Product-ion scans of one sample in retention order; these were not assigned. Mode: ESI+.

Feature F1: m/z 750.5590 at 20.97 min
m/z 732.7608, intensità 77
m/z 707.0634, intensità 54
m/z 691.4572, intensità 66
m/z 664.6207, intensità 60
m/z 663.5234, intensità 447
m/z 626.6940, intensità 193
m/z 625.6476, intensità 144
m/z 390.3757, intensità 69
m/z 186.2138, intensità 43
m/z 185.1149, intensità 280
m/z 184.0368, intensità 1000

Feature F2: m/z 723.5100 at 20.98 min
m/z 706.6247, intensità 177
m/z 705.5396, intensità 208
m/z 664.4926, intensità 1000
m/z 663.4284, intensità 561
m/z 608.5039, intensità 83
m/z 607.4590, intensità 46
m/z 599.5900, intensità 148

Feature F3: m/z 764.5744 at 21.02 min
m/z 184.0738, intensità 55
m/z 102.1277, intensità 1000

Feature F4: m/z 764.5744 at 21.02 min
m/z 748.6094, intensità 265
m/z 747.5355, intensità 164
m/z 746.7352, intensità 525
m/z 746.0687, intensità 278
m/z 728.6960, intensità 577
m/z 728.0534, intensità 214
m/z 726.5765, intensità 265
m/z 705.4709, intensità 194
m/z 663.5338, intensità 1000
m/z 602.6778, intensità 157
m/z 584.5417, intensità 199
m/z 583.5717, intensità 198
m/z 404.3310, intensità 451
m/z 387.3651, intensità 378
m/z 378.3289, intensità 768
m/z 336.3750, intensità 159
m/z 185.0800, intensità 192
m/z 183.9976, intensità 502

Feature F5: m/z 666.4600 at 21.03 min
m/z 610.4023, intensità 285
m/z 609.3954, intensità 67
m/z 554.3386, intensità 850
m/z 553.3360, intensità 579
m/z 552.3336, intensità 105
m/z 498.2762, intensità 943
m/z 497.2732, intensità 1000
m/z 496.2713, intensità 316
m/z 442.2128, intensità 66
m/z 441.2106, intensità 157
m/z 440.2102, intensità 45

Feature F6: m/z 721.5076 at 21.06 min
m/z 721.5006, intensità 545
m/z 704.2207, intensità 202
m/z 703.4013, intensità 163
m/z 690.0446, intensità 187
m/z 663.7067, intensità 119
m/z 653.1965, intensità 118
m/z 591.3696, intensità 102
m/z 589.3568, intensità 106
m/z 575.6076, intensità 175
m/z 533.4518, intensità 235
m/z 509.5914, intensità 145
m/z 508.4425, intensità 265
m/z 489.3964, intensità 278
m/z 461.3204, intensità 212
m/z 449.5296, intensità 168
m/z 255.2747, intensità 281
m/z 186.1792, intensità 388
m/z 184.0931, intensità 1000

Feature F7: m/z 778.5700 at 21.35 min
m/z 778.5713, intensità 173
m/z 760.5667, intensità 449
m/z 637.4765, intensità 45
m/z 394.2746, intensità 487
m/z 393.2989, intensità 1000
m/z 392.3083, intensità 690
m/z 390.2741, intensità 417
m/z 389.3310, intensità 149
m/z 387.2847, intensità 202
m/z 386.2717, intensità 303
m/z 385.2717, intensità 160

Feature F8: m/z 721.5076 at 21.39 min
m/z 703.6913, intensità 62
m/z 661.5152, intensità 40
m/z 185.0207, intensità 90
m/z 184.0935, intensità 1000

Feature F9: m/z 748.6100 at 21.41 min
m/z 185.0108, intensità 190
m/z 184.0648, intensità 1000

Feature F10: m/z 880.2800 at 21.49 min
m/z 311.0986, intensità 57
m/z 239.0764, intensità 212
m/z 238.0805, intensità 251
m/z 237.0799, intensità 1000
m/z 163.0609, intensità 44

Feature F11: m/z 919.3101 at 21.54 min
m/z 901.6652, intensità 178
m/z 900.6902, intensità 474
m/z 883.6075, intensità 174
m/z 873.4883, intensità 223
m/z 861.6124, intensità 434
m/z 860.7841, intensità 234
m/z 858.6261, intensità 650
m/z 856.2822, intensità 256
m/z 855.5030, intensità 269
m/z 834.5656, intensità 1000
m/z 833.7319, intensità 238
m/z 818.5740, intensità 480
m/z 807.3814, intensità 190
m/z 800.6893, intensità 247
m/z 769.7995, intensità 489
m/z 768.7332, intensità 331
m/z 754.4256, intensità 192
m/z 311.2649, intensità 156

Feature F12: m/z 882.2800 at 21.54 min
m/z 313.0954, intensità 49
m/z 241.0727, intensità 41
m/z 240.0776, intensità 98
m/z 239.0762, intensità 568
m/z 238.0805, intensità 479
m/z 237.0799, intensità 1000
m/z 223.0642, intensità 40
m/z 163.0607, intensità 48

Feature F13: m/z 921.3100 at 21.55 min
m/z 904.6432, intensità 370
m/z 903.6173, intensità 976
m/z 885.1095, intensità 258
m/z 865.5975, intensità 714
m/z 863.8021, intensità 495
m/z 862.5095, intensità 617
m/z 861.4548, intensità 1000
m/z 858.5430, intensità 467
m/z 835.7327, intensità 332
m/z 779.9736, intensità 318
m/z 778.3903, intensità 268
m/z 770.5458, intensità 299
m/z 764.5343, intensità 273
m/z 662.1153, intensità 332
m/z 621.6605, intensità 257
m/z 613.5388, intensità 282
m/z 577.2955, intensità 269
m/z 492.4268, intensità 278

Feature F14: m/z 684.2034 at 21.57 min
m/z 475.0050, intensità 69
m/z 429.0898, intensità 368
m/z 400.9855, intensità 155
m/z 359.0294, intensità 656
m/z 355.0707, intensità 627
m/z 341.0186, intensità 1000
m/z 299.0622, intensità 109
m/z 285.0105, intensità 152
m/z 281.0519, intensità 185
m/z 266.9998, intensità 88
m/z 239.0957, intensità 111
m/z 225.0434, intensità 237
m/z 223.0643, intensità 65
m/z 221.0849, intensità 426
m/z 207.0328, intensità 84
m/z 149.0452, intensità 255
m/z 147.0660, intensità 91

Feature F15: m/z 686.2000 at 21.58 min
m/z 431.0876, intensità 512
m/z 430.0894, intensità 207
m/z 429.0895, intensità 226
m/z 361.0270, intensità 722
m/z 360.0297, intensità 355
m/z 359.0295, intensità 642
m/z 357.0682, intensità 640
m/z 356.0714, intensità 322
m/z 355.0702, intensità 625
m/z 343.0162, intensità 1000
m/z 342.0193, intensità 495
m/z 341.0185, intensità 952
m/z 281.0518, intensità 220
m/z 239.0955, intensità 190
m/z 225.0434, intensità 391
m/z 223.0806, intensità 250
m/z 221.0848, intensità 737
m/z 149.0451, intensità 492

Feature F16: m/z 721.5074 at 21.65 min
m/z 693.3331, intensità 44
m/z 627.6813, intensità 53
m/z 611.4164, intensità 52
m/z 498.6505, intensità 50
m/z 493.5061, intensità 60
m/z 413.0474, intensità 67
m/z 311.0460, intensità 49
m/z 232.0742, intensità 50
m/z 210.1292, intensità 54
m/z 185.0779, intensità 93
m/z 184.0737, intensità 1000
m/z 146.9815, intensità 61
m/z 127.8979, intensità 49

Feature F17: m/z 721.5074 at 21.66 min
m/z 721.5037, intensità 1000
m/z 704.5491, intensità 58
m/z 703.5164, intensità 177
m/z 702.6525, intensità 25
m/z 685.3824, intensità 45
m/z 677.3701, intensità 25
m/z 663.5123, intensità 73
m/z 662.8233, intensità 23
m/z 661.5203, intensità 76
m/z 660.7912, intensità 42
m/z 647.4028, intensità 32
m/z 636.6623, intensità 49
m/z 633.4020, intensità 39
m/z 597.6321, intensità 26
m/z 563.2686, intensità 24
m/z 535.3943, intensità 24
m/z 291.2578, intensità 23
m/z 184.1269, intensità 77

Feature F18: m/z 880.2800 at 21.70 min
m/z 831.2721, intensità 1000
m/z 830.4919, intensità 126
m/z 237.0714, intensità 99

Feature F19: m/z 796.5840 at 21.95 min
m/z 796.5759, intensità 1000
m/z 655.5676, intensità 996
m/z 358.3122, intensità 42
m/z 341.3058, intensità 52
m/z 203.1798, intensità 51
m/z 184.0738, intensità 532
m/z 119.0857, intensità 42
m/z 109.1013, intensità 43
m/z 95.0855, intensità 64

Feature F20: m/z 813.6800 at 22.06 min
m/z 795.7570, intensità 266
m/z 754.6953, intensità 48
m/z 186.0549, intensità 103
m/z 185.0385, intensità 291
m/z 184.0740, intensità 1000

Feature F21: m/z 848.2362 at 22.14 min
m/z 788.6243, intensità 64
m/z 533.2050, intensità 40
m/z 459.1012, intensità 85
m/z 445.1271, intensità 95
m/z 429.0529, intensità 87
m/z 385.0819, intensità 59
m/z 371.0905, intensità 192
m/z 355.0591, intensità 130
m/z 311.0677, intensità 159
m/z 237.0540, intensità 1000
m/z 207.0365, intensità 68

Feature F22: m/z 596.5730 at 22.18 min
m/z 588.6268, intensità 65
m/z 587.7142, intensità 90
m/z 579.5421, intensità 1000
m/z 578.6844, intensità 405
m/z 577.6994, intensità 205
m/z 561.3824, intensità 89
m/z 538.3719, intensità 174
m/z 537.4280, intensità 103
m/z 536.4443, intensità 78
m/z 523.4138, intensità 651
m/z 522.2833, intensità 55
m/z 495.3123, intensità 50
m/z 467.4349, intensità 304
m/z 466.6540, intensità 71
m/z 411.2036, intensità 50
m/z 384.3960, intensità 88
m/z 355.3459, intensità 54
m/z 311.3011, intensità 52

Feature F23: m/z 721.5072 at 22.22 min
m/z 714.3080, intensità 249
m/z 713.8780, intensità 285
m/z 580.5100, intensità 391
m/z 564.7983, intensità 248
m/z 503.9266, intensità 261
m/z 393.7631, intensità 238
m/z 387.1417, intensità 247
m/z 319.9306, intensità 230
m/z 229.1445, intensità 259
m/z 184.0731, intensità 1000
m/z 181.8612, intensità 249
m/z 181.0476, intensità 295
m/z 179.9987, intensità 267
m/z 150.1336, intensità 222
m/z 96.8602, intensità 235
m/z 95.0475, intensità 216

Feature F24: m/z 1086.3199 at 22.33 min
m/z 1068.7393, intensità 335
m/z 1051.0637, intensità 271
m/z 1044.0591, intensità 190
m/z 1037.2023, intensità 1000
m/z 1036.1792, intensità 305
m/z 1029.1273, intensità 410
m/z 1027.8153, intensità 233
m/z 1018.5707, intensità 281
m/z 1002.3688, intensità 259
m/z 1001.3563, intensità 274
m/z 998.2054, intensità 197
m/z 985.6948, intensità 497
m/z 855.2160, intensità 197
m/z 834.8447, intensità 324
m/z 801.5325, intensità 172
m/z 519.3060, intensità 315
m/z 503.3601, intensità 220
m/z 355.1009, intensità 267

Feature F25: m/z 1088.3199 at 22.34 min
m/z 1070.8704, intensità 200
m/z 1070.0397, intensità 497
m/z 1053.4982, intensità 1000
m/z 1050.1272, intensità 381
m/z 1039.3237, intensità 716
m/z 1030.7578, intensità 487
m/z 1028.8838, intensità 582
m/z 979.7424, intensità 525
m/z 976.6714, intensità 551
m/z 944.7817, intensità 301
m/z 938.7311, intensità 224
m/z 740.5906, intensità 194
m/z 616.5496, intensità 523
m/z 505.1210, intensità 197
m/z 504.4553, intensità 268
m/z 460.0851, intensità 287
m/z 429.8356, intensità 419
m/z 357.1364, intensità 406

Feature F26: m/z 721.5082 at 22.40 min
m/z 646.4259, intensità 256
m/z 587.9445, intensità 218
m/z 544.2626, intensità 238
m/z 477.9547, intensità 237
m/z 419.3558, intensità 228
m/z 284.2791, intensità 209
m/z 276.2440, intensità 200
m/z 226.8302, intensità 247
m/z 214.1152, intensità 224
m/z 189.9812, intensità 246
m/z 184.0735, intensità 1000
m/z 144.9268, intensità 202
m/z 123.0915, intensità 239
m/z 107.9489, intensità 224
m/z 105.0418, intensità 217

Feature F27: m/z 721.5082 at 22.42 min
m/z 704.3904, intensità 483
m/z 703.4492, intensità 1000
m/z 694.3302, intensità 172
m/z 692.1248, intensità 191
m/z 689.6390, intensità 253
m/z 677.2548, intensità 255
m/z 665.5721, intensità 322
m/z 663.3321, intensità 403
m/z 661.3683, intensità 641
m/z 657.5225, intensità 184
m/z 647.4260, intensità 405
m/z 645.5176, intensità 331
m/z 636.5643, intensità 494
m/z 595.3087, intensità 193
m/z 591.4790, intensità 277
m/z 465.4397, intensità 178
m/z 373.3214, intensità 179
m/z 184.1584, intensità 290

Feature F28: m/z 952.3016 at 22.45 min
m/z 903.2487, intensità 1000
m/z 902.3480, intensità 113
m/z 681.2145, intensità 48
m/z 237.0916, intensità 134

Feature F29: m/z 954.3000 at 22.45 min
m/z 311.0989, intensità 56
m/z 239.0767, intensità 195
m/z 238.0807, intensità 258
m/z 237.0801, intensità 1000
m/z 223.0645, intensità 51
m/z 163.0610, intensità 44

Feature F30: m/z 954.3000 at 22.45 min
m/z 905.2378, intensità 1000
m/z 904.5656, intensità 319
m/z 903.7906, intensità 72
m/z 237.0674, intensità 100

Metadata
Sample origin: Homo sapiens
Acquired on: LTQ Velos ETD
Sample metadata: clinical group: reference population, no known metabolic disease; method: LC-MS/MS lipidomics, positive mode; material: cerebrospinal fluid
Title: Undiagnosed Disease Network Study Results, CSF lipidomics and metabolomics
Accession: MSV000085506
